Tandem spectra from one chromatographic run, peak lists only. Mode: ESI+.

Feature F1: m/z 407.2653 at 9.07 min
strong (>30%): 119.088 122.099 129.063 134.016 140.120 175.123 188.152 190.166 243.172 250.180 329.230 340.229 345.264 347.177 350.302 357.247 364.260 365.270 365.313 366.355 367.293 368.311 368.895 381.305 393.313 395.293 405.259 405.316

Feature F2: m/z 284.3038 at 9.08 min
strong (>30%): 97.103 111.122 116.107 121.101 130.050 131.125 135.119 135.135 149.121 150.132 156.079 165.157 177.172 181.167 191.182 219.001 237.197 238.200 247.246 252.157 255.243 266.261 275.702

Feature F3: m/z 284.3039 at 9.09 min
strong (>30%): 90.984 94.075 102.066 113.093 116.079 121.103 122.101 125.093 139.117 143.113 149.138 151.973 153.127 181.160 186.190 198.126 199.172 219.095 227.196 243.249 245.142 247.244 248.261 252.147 260.036 265.247 266.177 282.686

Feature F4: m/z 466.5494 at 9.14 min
strong (>30%): 138.136 153.047 157.128 177.086 180.980 186.076 189.164 220.183 225.142 243.107 245.181 266.191 270.316 276.176 291.084 297.164 348.180 386.233 392.695 394.878 399.207 423.287 463.289 463.773 464.274 464.309 464.349 464.818

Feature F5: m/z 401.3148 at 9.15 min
strong (>30%): 273.258 299.269 300.277 399.211
medium (5-30%): 99.050 121.108 145.107 190.076 209.135 217.049 239.247 240.250 242.268 247.125 253.201 267.247 272.260 283.271 293.233 299.005 313.284 314.306 321.245 364.246 374.069 384.327 399.249 399.311

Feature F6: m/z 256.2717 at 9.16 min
strong (>30%): 95.085 97.103 107.083 147.120 195.173 196.102 196.172 203.180 213.095 213.186 233.897 238.254

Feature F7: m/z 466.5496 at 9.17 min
strong (>30%): 124.121 125.132 147.125 164.999 175.119 193.088 211.061 214.095 220.184 242.296 267.930 283.933 311.303 337.242 354.976 380.219 399.171 399.294 421.192 423.283 424.300 427.277 434.387 444.240 450.341 451.349 463.276 464.275

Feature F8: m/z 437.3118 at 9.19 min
strong (>30%): 123.119 133.088 149.028 171.012 175.147 177.141 184.092 184.889 191.181 200.083 201.126 205.204 237.136 288.912 300.251 309.210 320.871 321.144 325.281 397.265 399.243 400.295 408.268 421.371 434.301 435.266 435.306 435.347

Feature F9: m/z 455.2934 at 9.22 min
strong (>30%): 124.964 131.071 147.122 151.082 175.010 178.010 181.121 197.075 269.112 270.158 301.289 303.271 303.988 305.214 320.189 335.264 353.163 363.667 369.239 371.260 390.253 413.264 413.295 415.304 418.256 419.311 453.217 453.287

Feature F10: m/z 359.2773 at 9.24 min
strong (>30%): 109.107 321.274 355.268 357.238
medium (5-30%): 137.106 137.136 149.022 193.193 207.025 225.219 238.129 249.265 267.265 268.180 269.282 281.070 281.290 299.255 322.318 324.321 327.093 336.284 341.300 356.269 357.135 357.199 357.273 357.305

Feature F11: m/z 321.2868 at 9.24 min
strong (>30%): 319.227
medium (5-30%): 93.085 133.108 160.109 160.136 200.063 201.083 212.239 233.993 259.860 260.242 278.175 281.991 302.156 305.277 307.146

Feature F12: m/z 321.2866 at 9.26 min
strong (>30%): 319.224
medium (5-30%): 124.118 135.073 160.111 160.996 161.057 170.988 173.100 182.204 184.886 193.965 209.109 233.215 251.103 261.147 264.120 285.281 285.308 288.246 292.299 300.954 301.348 305.266 306.240 309.235 309.279 319.150 319.281

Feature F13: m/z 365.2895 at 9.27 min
strong (>30%): 109.103 121.098 134.044 135.087 139.013 149.027 158.978 179.092 193.063 251.200 263.238 286.310 291.209 322.275 323.759 325.766 328.339 332.258 334.277 337.263 343.281 344.798 357.280 363.164 363.207 363.257 363.342
medium (5-30%): 157.107

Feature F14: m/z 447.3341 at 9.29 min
strong (>30%): 445.262
medium (5-30%): 99.075 135.006 140.030 170.843 175.956 186.980 193.195 203.877 226.953 275.161 285.136 297.698 301.970 311.291 312.001 317.315 321.350 349.130 353.320 357.243 363.804 373.290 409.824 444.268 444.333 445.154 445.189

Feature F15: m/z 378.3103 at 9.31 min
strong (>30%): 122.103 134.014 135.122 151.145 158.966 173.129 182.089 205.107 207.132 256.274 265.292 288.993 291.240 298.176 320.991 321.269 323.709 347.196 354.283 359.329 363.315 376.210 376.372

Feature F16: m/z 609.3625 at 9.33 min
strong (>30%): 421.239 493.261 507.285 522.296 535.302 581.307 582.319 607.419
medium (5-30%): 151.079 174.098 324.160 422.243 444.324 465.224 466.243 473.102 476.263 476.440 479.232 479.284 508.280 523.307 534.196 553.277 554.281 583.319 606.371 606.421

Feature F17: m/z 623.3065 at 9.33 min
strong (>30%): 503.237 545.255 546.258 573.248 605.275
medium (5-30%): 183.105 286.964 311.281 447.247 457.317 458.253 460.227 477.241 485.231 486.214 504.247 517.252 529.250 535.270 537.263 547.257 558.223 565.286 574.250 594.750 603.476 606.286 621.399

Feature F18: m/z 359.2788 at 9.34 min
strong (>30%): 95.083 105.070 118.092 122.097 150.079 163.075 187.155 226.957 231.072 249.250 251.305 283.085 316.162 341.188 341.213 342.214 342.320 343.193 356.323 357.108 357.152 357.194 357.237 357.319

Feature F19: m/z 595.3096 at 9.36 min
strong (>30%): 153.049 173.123 185.051 201.126 249.199 297.125 310.313 317.270 327.201 375.844 418.253 476.213 477.227 478.244 520.313 521.284 523.306 525.305 549.281 551.299 552.309 553.305 567.284 577.282 593.387 593.419
medium (5-30%): 519.274 579.315

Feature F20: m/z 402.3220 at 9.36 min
strong (>30%): 58.894 107.072 131.078 168.935 172.106 173.136 191.078 197.967 210.992 227.101 240.079 241.255 256.191 276.271 280.310 318.263 344.255 356.304 359.267 360.265 370.203 383.359 384.330 384.357 386.345 391.299 399.222 400.217

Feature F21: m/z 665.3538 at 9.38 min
strong (>30%): 561.285 562.293 589.281 590.284 591.291
medium (5-30%): 381.294 384.233 385.236 387.131 433.231 460.229 489.224 517.259 534.412 563.273 563.305 573.283 574.287 574.320 575.312 576.309 588.261 592.287 593.283 601.280 602.264 620.345 647.316

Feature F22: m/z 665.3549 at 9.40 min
strong (>30%): 561.283 562.286 589.280 590.281 592.298
medium (5-30%): 226.949 311.293 337.273 367.254 382.296 382.317 461.247 473.229 474.229 487.254 490.229 563.295 574.304 575.289 576.316 591.292 593.305 601.284 603.278 604.346 662.459 663.385 663.475

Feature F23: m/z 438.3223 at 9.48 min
strong (>30%): 113.053 135.082 136.034 149.137 159.116 173.139 185.135 187.155 199.102 213.121 227.133 267.064 278.162 287.142 287.237 287.264 327.273 333.283 351.263 371.169 376.287 385.309 399.245 399.327 405.302 422.404 425.419 435.286

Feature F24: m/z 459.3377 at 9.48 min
strong (>30%): 111.051 111.122 120.076 138.053 165.091 166.048 189.160 197.981 218.060 231.133 257.061 281.233 327.316 381.300 393.211 413.287 414.356 415.321 416.320 417.284 417.311 418.305 439.352 456.288 456.355 457.283 457.316 457.360

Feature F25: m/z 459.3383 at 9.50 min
strong (>30%): 107.095 127.039 143.082 149.027 159.061 166.051 171.121 185.994 186.217 191.972 193.052 211.150 227.085 235.102 241.156 275.180 311.091 327.292 327.366 328.303 383.315 391.299 393.210 408.323 423.767 440.398 457.261 457.296

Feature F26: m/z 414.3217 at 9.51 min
strong (>30%): 123.112 131.080 151.153 153.170 163.146 170.118 173.131 175.110 183.073 200.119 213.167 217.191 223.145 229.092 230.158 235.166 241.266 312.238 313.289 327.283 334.299 347.296 349.193 371.335 384.303 389.177 401.749 412.288

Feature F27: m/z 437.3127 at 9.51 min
strong (>30%): 123.114 137.141 139.121 145.102 147.112 149.112 149.134 159.115 161.132 175.147 189.167 190.166 203.999 206.187 209.063 213.167 215.186 232.141 257.233 260.100 287.237 299.200 307.345 315.076 327.258 374.317 415.311 434.249

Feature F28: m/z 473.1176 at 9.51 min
strong (>30%): 172.115 470.296 471.105
medium (5-30%): 116.053 117.061 128.142 144.982 171.059 173.127 174.137 239.134 266.008 268.020 269.041 270.033 270.995 286.032 291.212 296.063 375.299 385.317 396.332 407.306 414.315 425.312 441.242 441.275 471.310

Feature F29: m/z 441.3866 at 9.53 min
strong (>30%): 111.122 149.096 161.131 163.152 189.169 191.180 205.197 217.158 233.192 235.205 243.208 261.222 269.234 270.231 288.241 307.315 308.293 309.292 333.286 407.325 409.338 425.340 426.348 438.293
medium (5-30%): 175.150 179.154 269.302 295.304

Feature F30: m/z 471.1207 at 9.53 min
strong (>30%): 116.052 172.117 286.037 469.299
medium (5-30%): 91.015 117.056 128.140 161.016 163.108 171.062 173.119 208.078 210.077 265.973 284.016 288.039 289.057 299.999 398.157 404.290 407.319 425.342 435.296 436.829 438.310 450.484 468.260 468.300

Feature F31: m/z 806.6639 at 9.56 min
strong (>30%): 447.323 448.323
medium (5-30%): 382.309 449.323
weak (<5%): 140.033 383.312 444.295 446.359 447.404 803.575

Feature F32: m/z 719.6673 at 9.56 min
strong (>30%): 360.327
medium (5-30%): 105.070 108.084 195.129 256.263 271.094 287.252 296.126 303.200 311.262 335.178 341.321 343.276 359.218 360.065 361.330 362.349 382.306 431.942 435.347 473.139 485.351 488.305 506.589 541.386 651.632 686.988 717.473

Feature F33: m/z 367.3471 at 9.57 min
strong (>30%): 95.087 107.089 119.086 125.132 133.103 134.108 145.100 157.102 159.116 161.130 164.150 171.133 181.200 193.195 199.156 201.161 205.201 207.216 227.177 247.253 255.216 261.265 284.239 284.292 325.158 365.130 365.188 365.287

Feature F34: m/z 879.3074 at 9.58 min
strong (>30%): 471.108 473.104
medium (5-30%): 172.115 173.119 447.314 472.110 474.104 475.099
weak (<5%): 116.052 286.038

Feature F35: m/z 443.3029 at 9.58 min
strong (>30%): 189.170 194.102 217.181 441.291 441.371
medium (5-30%): 107.087 153.883 158.017 170.057 173.095 185.131 186.052 199.039 227.108 255.076 275.273 305.282 306.204 351.306 362.297 379.263 379.294 381.319 383.318 407.334 423.250 440.353 441.756

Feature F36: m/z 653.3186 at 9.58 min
strong (>30%): 238.170 421.241 422.249 447.911 451.331 492.222 503.250 521.297 531.259 549.281 550.302 551.265 566.295 575.271 593.280 635.284 635.320 636.298 650.328 651.355
medium (5-30%): 195.179 273.091 286.780 311.357 341.182 424.261 477.244 620.897

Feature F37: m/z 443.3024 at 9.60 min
strong (>30%): 407.332 410.307 441.296 441.360 441.765
medium (5-30%): 95.087 145.062 159.116 173.134 184.133 219.217 220.937 288.905 301.186 323.194 327.313 344.289 363.265 371.246 377.323 393.242 396.239 397.245 397.328 400.328 423.379 440.303 441.151

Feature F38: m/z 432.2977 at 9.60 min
strong (>30%): 105.064 161.070 171.122 184.897 190.092 197.081 226.953 227.077 235.094 239.227 269.227 296.252 319.937 328.242 331.175 355.978 358.143 360.334 361.297 362.933 365.328 384.167 387.241 415.240 429.268 429.320 430.286 430.314

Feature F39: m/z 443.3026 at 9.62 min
strong (>30%): 109.107 163.144 385.163 400.324 403.294 441.258 441.300 441.371 441.760
medium (5-30%): 183.073 206.208 215.028 238.910 261.123 272.206 288.919 289.931 298.224 306.262 312.170 325.218 367.281 372.158 383.208 386.137 398.161 401.250 440.303

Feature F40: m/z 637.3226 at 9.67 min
strong (>30%): 545.256 546.258 559.269 560.271 573.253 619.293 620.298
medium (5-30%): 226.953 362.926 422.240 459.235 460.230 461.218 473.233 474.231 476.220 485.233 486.219 503.244 536.269 547.273 549.283 561.286 564.269 565.289 574.254 587.261 588.274

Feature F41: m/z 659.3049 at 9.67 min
strong (>30%): 147.113 218.925 220.187 254.990 278.136 287.146 405.255 481.208 486.392 516.238 537.227 569.259 585.239 586.254 587.257 599.263 600.259 601.289 613.252 614.255 617.278 620.285 621.308 627.262 641.270 641.439 657.356 657.423

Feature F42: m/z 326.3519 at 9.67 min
strong (>30%): 256.263
medium (5-30%): 93.066 109.110 114.092 116.107 117.962 125.016 125.098 125.134 143.125 144.137 158.159 200.196 244.076 257.268 265.250 267.292 268.301 269.185 286.298 296.235 301.290 303.889 309.203 309.704 310.317 324.238
weak (<5%): 120.991

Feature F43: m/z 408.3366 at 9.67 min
strong (>30%): 109.097 133.977 143.087 143.935 151.153 155.129 165.119 172.115 177.125 183.114 185.138 206.117 221.171 236.209 261.714 303.271 311.170 361.286 362.277 363.210 365.286 370.311 373.161 380.223 388.252 389.190 406.300 406.335

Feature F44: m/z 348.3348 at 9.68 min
strong (>30%): 121.114 125.077 131.970 157.984 179.039 217.160 301.200 305.163 319.269 319.297 325.146 346.175 346.256 346.300

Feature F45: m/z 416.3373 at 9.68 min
strong (>30%): 123.093 131.071 139.982 177.088 185.198 204.071 226.158 263.135 265.973 275.270 290.260 304.277 333.163 341.306 345.135 347.160 348.326 350.198 369.274 369.355 370.346 380.359 387.371 395.332 413.259 413.353 414.292 414.353

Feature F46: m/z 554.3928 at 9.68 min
strong (>30%): 133.085 140.984 173.079 177.120 185.144 192.114 195.170 215.104 227.131 233.246 234.192 251.018 265.960 299.063 358.286 408.670 419.340 457.211 489.826 491.222 543.884 549.888 551.307 551.357 551.751 551.893 552.381 552.531

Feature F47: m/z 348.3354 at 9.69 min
strong (>30%): 186.980 218.178 220.107 249.227 319.274 337.285 346.312

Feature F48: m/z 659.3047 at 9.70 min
strong (>30%): 133.025 192.047 226.947 252.884 291.212 301.051 333.194 348.320 348.350 349.178 367.109 525.184 538.233 541.267 570.249 585.248 586.255 587.249 587.320 588.262 595.241 599.243 613.233 627.254 631.281 641.272 657.376 657.491

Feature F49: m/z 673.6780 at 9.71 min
strong (>30%): 348.323 349.325
medium (5-30%): 350.328 389.352 671.403
weak (<5%): 145.102 147.076 163.113 175.100 187.081 200.951 226.957 251.103 263.167 304.284 307.219 320.093 326.366 334.252 347.183 348.262 349.921 395.098 477.369 492.351 585.446 602.176 669.993

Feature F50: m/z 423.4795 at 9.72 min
strong (>30%): 199.156 343.087 348.324 350.191 365.274 369.232 407.223 421.305
medium (5-30%): 111.053 149.132 169.087 173.129 220.931 227.252 259.242 270.971 285.198 285.248 306.244 326.342 362.838 384.279 386.298 389.299 395.071 395.403 421.155 421.216

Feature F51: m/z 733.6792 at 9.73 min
strong (>30%): 408.324 409.322
medium (5-30%): 101.064 239.975 271.085 290.195 311.145 312.058 325.290 326.356 327.931 343.179 346.270 377.279 390.269 403.259 411.470 423.244 463.935 477.427 501.300 504.355 663.436 665.480 731.360 731.407 731.525 732.135

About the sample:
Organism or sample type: Cyanobacteria
Instrument: maXis
Preparation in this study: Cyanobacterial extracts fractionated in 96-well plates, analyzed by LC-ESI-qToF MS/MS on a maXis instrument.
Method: LC-ESI-qToF MS/MS, maXis
Data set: Cyanobacteria
Repository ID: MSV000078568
